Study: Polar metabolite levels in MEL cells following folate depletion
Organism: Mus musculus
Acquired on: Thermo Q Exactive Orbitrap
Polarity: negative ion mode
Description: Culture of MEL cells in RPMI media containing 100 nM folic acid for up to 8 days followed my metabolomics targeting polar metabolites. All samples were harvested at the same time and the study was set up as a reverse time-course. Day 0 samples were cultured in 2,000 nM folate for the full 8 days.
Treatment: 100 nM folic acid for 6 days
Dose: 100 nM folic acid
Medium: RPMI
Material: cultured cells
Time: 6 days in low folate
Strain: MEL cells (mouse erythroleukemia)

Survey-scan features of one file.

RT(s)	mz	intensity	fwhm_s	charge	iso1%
747	402.012	6.1e5	16	1	10
755	100.986	8.1e5	69	-	-
766	388.946	8.6e5	27	1	6
769	173.010	6.0e6	16	1	6
769	129.020	4.0e6	21	1	6
769	349.043	5.7e5	16	1	13
771	94.981	4.7e6	17	-	-
771	85.030	5.6e5	16	1	4
776	197.987	6.2e5	19	1	10
778	304.062	1.5e6	14	1	10
782	128.036	7.9e5	132	-	-
786	94.981	4.5e6	13	-	-
786	579.030	6.4e5	13	1	21
788	521.985	3.4e6	13	1	12
788	543.954	2.7e6	16	1	25
788	271.473	1.6e6	16	2	24
788	116.983	5.8e5	10	1	3
789	90.972	5.3e5	13	-	-
792	89.025	5.7e5	15	-	-
794	453.068	9.5e5	14	1	15
795	226.030	6.6e5	14	2	16
798	94.981	4.3e6	12	-	-
798	349.043	9.1e5	17	1	13
806	189.005	2.2e6	14	1	7
809	89.025	5.2e5	48	-	-
813	94.981	4.2e6	34	-	-
816	129.020	9.4e5	36	-	-
848	289.021	5.6e5	15	1	12
854	100.986	7.5e5	122	1	2
855	94.981	4.4e6	15	-	-
855	129.020	1.1e6	10	-	-
855	131.083	1.0e6	9	-	-
860	129.020	9.9e5	7	-	-
860	195.087	7.4e5	26	1	7
861	173.105	1.5e7	22	1	7
861	131.083	1.3e6	15	1	6
862	183.113	1.3e6	22	-	-
873	89.025	5.8e5	25	-	-
883	94.981	3.9e6	18	-	-
891	89.025	5.0e5	12	-	-
894	175.025	2.1e6	18	-	-
907	94.981	3.5e6	20	-	-
916	94.981	3.5e6	9	-	-
939	129.020	6.3e5	12	-	-
945	84.009	6.3e5	32	-	-
952	94.981	3.3e6	35	-	-
952	129.020	6.1e5	9	-	-
963	128.036	6.6e5	79	-	-
963	89.025	5.2e5	50	-	-
969	129.020	5.9e5	45	-	-
992	94.981	3.2e6	27	-	-
992	89.025	5.1e5	29	-	-
996	84.009	5.9e5	79	-	-
1002	94.981	3.2e6	23	-	-
1028	128.036	6.9e5	144	-	-
1029	129.020	5.5e5	32	-	-
1031	89.025	5.2e5	26	-	-
1032	194.906	7.6e5	229	-	-
1034	94.993	6.0e5	8	-	-
1039	94.981	3.1e6	24	-	-
1043	129.020	5.3e5	11	-	-
1049	89.025	5.8e5	23	-	-
1049	129.020	5.4e5	21	-	-
1066	94.981	2.9e6	11	-	-
1069	84.009	5.0e5	39	-	-
1081	94.981	2.9e6	32	-	-
1084	94.993	7.1e5	53	-	-
1091	89.025	5.0e5	30	-	-
1103	89.025	5.3e5	11	-	-
1111	94.993	7.4e5	45	-	-
1117	100.986	1.9e6	29	-	-
1120	89.025	5.0e5	17	-	-
1125	140.979	1.6e6	6	-	-
1126	100.986	1.2e7	7	-	-
1129	94.981	3.1e6	28	-	-
1129	89.025	5.8e5	30	-	-
1136	100.986	3.5e7	7	-	-
1139	140.979	8.3e6	11	-	-
1141	164.979	9.3e5	33	-	-
1145	100.986	4.3e7	10	-	-
1145	277.925	2.1e6	24	-	-
1145	145.984	1.6e6	34	-	-
1145	484.852	1.6e6	28	-	-
1145	482.872	5.6e5	24	-	-
1146	162.961	2.4e7	33	1	1
1146	824.731	8.7e6	21	1	9
1146	312.915	4.4e6	28	1	4
1146	401.371	2.0e6	24	-	-
1146	270.943	1.5e6	28	1	8
1146	230.937	1.2e6	31	-	-
1146	652.793	1.1e6	23	1	23
1146	767.420	7.8e5	21	-	-
1146	696.775	7.1e5	17	-	-
1146	188.931	6.2e5	31	-	-
1146	873.384	5.2e5	23	-	-
1148	228.932	7.5e7	31	-	-
1148	400.869	5.6e7	26	1	5
1148	294.904	4.7e7	28	-	-
1148	334.897	4.4e7	28	-	-
1148	440.862	1.9e7	26	1	6
1148	268.925	1.3e7	28	1	3
1148	506.834	1.2e7	26	1	7
1148	546.826	6.4e6	26	-	-
1148	930.696	4.2e6	21	1	12
1148	738.762	2.9e6	20	1	16
1148	314.901	2.6e6	24	1	6
1148	368.385	2.2e6	21	2	50
1148	348.389	2.0e6	24	-	-
1148	204.971	1.9e6	33	-	-
1148	877.714	1.2e6	18	-	-
1148	908.711	1.0e6	17	-	-
1148	732.096	8.8e5	20	-	-
1148	580.315	8.0e5	14	2	56
1148	686.282	7.5e5	17	2	54
1148	666.284	7.2e5	20	2	60
1148	838.064	6.7e5	23	-	-
1148	560.319	6.3e5	17	2	79
1148	983.679	6.0e5	20	1	23
1148	82.975	5.4e5	30	-	-
1149	188.940	8.7e7	33	1	2
1149	122.968	7.4e7	36	1	1
1149	347.887	2.3e7	26	-	-
1149	367.883	2.2e7	24	-	-
1149	166.958	1.7e7	36	1	2
1149	612.801	1.4e7	23	-	-
1149	206.950	1.2e7	33	-	-
1149	140.978	1.0e7	18	1	2
1149	144.976	9.0e6	40	-	-
1149	579.813	4.9e6	20	1	9
1149	665.782	4.7e6	21	1	9
1149	632.797	4.1e6	21	-	-
1149	685.780	4.1e6	20	1	10
1149	94.981	3.4e6	83	-	-
1149	96.988	9.9e5	37	-	-
1149	802.742	9.1e5	18	1	12
1149	758.760	7.7e5	20	1	30
1149	739.263	6.4e5	18	2	72
1149	950.694	6.2e5	16	1	31
1149	719.268	6.1e5	21	2	110
1150	718.766	5.6e6	21	1	12
1150	559.817	4.6e6	21	1	11
1150	771.749	2.6e6	18	1	10
1150	791.746	2.0e6	18	-	-
1150	453.851	1.6e6	20	1	12
1150	844.729	1.5e6	18	-	-
1150	310.936	1.2e6	28	-	-
1150	376.908	1.1e6	26	-	-
1150	683.445	9.3e5	18	-	-
1150	296.909	7.5e5	30	-	-
1150	860.054	7.0e5	17	-	-
1150	80.012	6.9e5	34	-	-
1152	184.968	6.4e6	38	-	-
1152	272.922	1.6e6	31	-	-
1152	526.829	1.3e6	24	1	11
1152	613.302	9.2e5	20	-	-
1152	789.410	8.4e5	20	-	-
1152	633.298	7.5e5	21	-	-
1152	547.829	5.1e5	23	1	45
1152	864.725	5.0e5	18	-	-
1153	171.961	3.0e6	28	-	-
1153	335.900	1.8e6	28	-	-
1153	229.936	1.7e6	31	-	-
1153	295.908	1.7e6	28	-	-
1153	348.889	1.3e6	21	-	-
1153	237.933	1.1e6	17	-	-
1153	343.898	1.0e6	16	-	-
1153	897.710	1.0e6	18	1	17
1153	895.375	5.5e5	18	-	-
1153	970.690	5.5e5	20	-	-
1155	613.804	1.2e6	21	1	36
1155	754.089	8.5e5	20	-	-
1155	416.901	8.3e5	26	-	-
1155	336.902	8.2e5	27	-	-
1155	122.973	5.4e5	36	-	-
1156	122.971	1.0e6	6	-	-
1156	295.406	7.6e5	26	-	-
1169	408.856	5.2e5	13	-	-
1172	456.836	7.2e5	13	1	5
1172	355.874	5.6e5	13	-	-
1173	310.879	2.3e6	13	1	4
1173	350.871	1.8e6	12	1	4
1173	416.843	1.5e6	12	1	7
1173	72.970	5.6e5	6	-	-
1176	244.906	4.0e6	13	1	2
1178	100.986	1.4e7	10	-	-
1178	204.914	8.9e6	15	1	2
1178	72.970	2.4e6	6	-	-
1178	366.846	9.3e5	9	-	-
1178	432.817	7.1e5	9	1	7
1179	326.853	1.5e6	12	1	4
1179	448.791	6.0e5	7	-	-
1181	260.880	3.0e6	12	1	3
1181	382.819	7.0e5	10	-	-
1182	138.942	8.7e6	22	1	1
1182	182.932	3.0e6	22	1	3
1182	200.942	8.1e5	20	-	-
1184	72.970	4.9e6	6	-	-
1184	342.827	1.6e6	13	1	4
1184	156.952	7.8e5	22	-	-
1185	220.888	1.0e7	23	1	3
1185	398.793	7.8e5	13	1	5
1186	320.845	1.0e6	26	-	-
1188	276.854	3.5e6	25	1	3
1189	74.968	5.0e5	12	-	-
1191	72.970	7.1e6	10	-	-
1191	358.801	2.2e6	23	1	4
1192	414.767	1.0e6	23	1	5
1192	496.713	8.7e5	19	1	6
1194	95.986	9.7e5	23	-	-
1195	336.819	5.0e6	23	-	-
1195	139.976	1.3e6	29	-	-
1198	338.817	1.4e6	23	-	-
1198	430.741	1.2e6	22	-	-
1198	474.731	8.0e5	20	1	7
1198	432.739	5.0e5	20	-	-
1200	116.960	4.0e7	34	1	1
1200	236.862	2.4e7	26	1	2
1200	160.950	1.6e7	34	1	2
1200	154.916	1.3e7	29	1	1
1200	198.906	1.0e7	29	-	-
1200	72.970	7.5e6	10	-	-
1200	292.828	5.2e6	23	1	2
1200	374.775	3.2e6	23	1	4
1200	436.775	1.7e6	23	-	-
1200	200.904	1.6e6	28	1	3
1200	260.906	1.4e6	29	-	-
1200	298.862	1.3e6	23	1	4
1200	216.916	1.2e6	28	-	-
1200	512.687	9.6e5	19	1	9
1200	438.773	6.4e5	20	-	-
1200	74.968	6.1e5	25	-	-
1200	172.926	5.7e5	28	-	-
1207	72.970	5.9e6	15	-	-
1243	94.993	8.8e5	78	-	-
1252	94.993	9.3e5	9	-	-
1255	89.025	5.1e5	38	-	-
